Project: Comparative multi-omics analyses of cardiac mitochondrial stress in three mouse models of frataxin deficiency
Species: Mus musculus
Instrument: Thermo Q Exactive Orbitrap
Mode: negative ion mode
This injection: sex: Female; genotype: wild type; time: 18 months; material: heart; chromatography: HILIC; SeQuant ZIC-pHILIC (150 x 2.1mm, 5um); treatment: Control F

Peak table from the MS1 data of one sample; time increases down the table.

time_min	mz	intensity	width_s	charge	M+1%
16.63	121.031	1.1e5	281	-	-
16.63	94.030	8.5e4	397	-	-
16.63	272.883	8.1e4	56	-	-
16.63	201.077	2.1e4	184	-	-
16.63	161.913	2.0e4	52	-	-
16.65	291.027	5.3e4	235	-	-
16.65	137.044	1.9e4	178	-	-
16.67	391.532	5.2e4	17	-	-
16.67	187.010	3.7e4	235	-	-
16.67	177.032	3.6e4	58	-	-
16.67	117.015	1.5e4	86	-	-
16.67	177.092	1.5e4	21	-	-
16.70	121.041	3.1e4	90	-	-
16.70	160.040	2.7e4	291	-	-
16.70	196.895	2.6e4	74	-	-
16.70	196.984	2.1e4	28	-	-
16.72	153.056	2.4e4	258	-	-
16.72	119.039	1.7e4	53	-	-
16.74	191.046	1.6e4	65	-	-
16.76	216.854	4.1e4	37	-	-
16.76	273.883	2.1e4	60	-	-
16.76	144.981	2.0e4	232	-	-
16.76	125.061	1.6e4	54	-	-
16.78	256.991	5.9e4	119	-	-
16.78	196.903	3.7e4	74	-	-
16.78	119.025	2.2e4	49	-	-
16.78	276.941	2.0e4	49	-	-
16.78	374.961	1.6e4	24	-	-
16.78	198.077	1.5e4	53	-	-
16.81	199.097	2.0e4	214	-	-
16.81	238.981	1.9e4	52	-	-
16.81	165.041	1.4e4	9	-	-
16.83	114.030	2.6e4	76	-	-
16.83	132.982	2.4e4	169	-	-
16.85	112.989	3.2e4	9	-	-
16.85	231.087	1.6e4	28	-	-
16.85	193.050	1.5e4	12	-	-
16.92	222.028	4.5e4	189	-	-
16.92	292.958	3.9e4	96	-	-
16.94	250.948	2.9e4	102	-	-
16.94	96.987	2.5e4	293	-	-
16.94	298.931	2.3e4	68	-	-
16.94	106.023	1.6e4	73	-	-
16.96	130.061	2.8e4	57	-	-
16.96	372.013	1.4e4	13	-	-
16.98	120.035	3.9e4	223	-	-
16.98	119.025	2.1e4	17	-	-
16.98	158.939	1.8e4	54	-	-
16.98	312.903	1.7e4	91	-	-
16.98	166.062	1.7e4	50	-	-
16.98	206.046	1.6e4	50	-	-
16.98	276.109	1.6e4	34	-	-
17.00	192.911	5.1e4	82	-	-
17.00	328.925	4.2e4	99	-	-
17.03	214.981	4.2e4	103	-	-
17.03	108.997	2.1e4	233	-	-
17.03	153.039	1.4e4	13	-	-
17.05	114.030	2.3e4	15	-	-
17.05	112.982	1.7e4	31	-	-
17.07	187.061	1.5e4	16	-	-
17.09	119.024	1.9e4	27	-	-
17.09	138.039	1.7e4	111	-	-
17.12	114.934	7.4e4	77	-	-
17.12	113.989	6.1e4	384	-	-
17.12	394.906	2.1e4	60	-	-
17.12	186.041	1.6e4	64	-	-
17.14	117.929	1.7e5	78	1	10
17.14	118.927	4.8e4	72	-	-
17.14	130.014	1.7e4	39	-	-
17.16	177.032	3.6e4	56	-	-
17.16	76.012	2.8e4	251	-	-
17.16	180.041	1.4e4	41	-	-
17.18	135.895	1.3e5	73	-	-
17.18	132.900	5.9e4	75	-	-
17.18	137.892	4.5e4	73	-	-
17.18	365.031	1.7e4	33	-	-
17.18	358.943	1.6e4	50	-	-
17.20	140.986	2.1e4	244	-	-
17.20	219.007	2.0e4	61	-	-
17.20	334.969	1.8e4	58	-	-
17.20	84.991	1.7e4	79	-	-
17.23	142.996	1.4e4	31	-	-
17.25	105.038	2.8e4	182	-	-
17.25	143.021	1.9e4	65	-	-
17.25	406.902	1.7e4	20	-	-
17.27	91.004	7.5e4	167	-	-
17.27	112.981	1.8e4	276	-	-
17.27	222.077	1.5e4	20	-	-
17.29	125.024	9.9e4	417	-	-
17.29	109.029	9.8e4	250	-	-
17.29	149.024	6.0e4	296	-	-
17.29	134.025	4.9e4	258	-	-
17.29	130.042	3.9e4	16	-	-
17.29	134.897	3.5e4	78	-	-
17.29	195.066	1.9e4	125	-	-
17.29	113.027	1.6e4	40	-	-
17.31	154.026	3.7e4	40	-	-
17.31	144.038	2.2e4	136	-	-
17.31	174.019	1.7e4	103	-	-
17.31	143.054	1.7e4	29	-	-
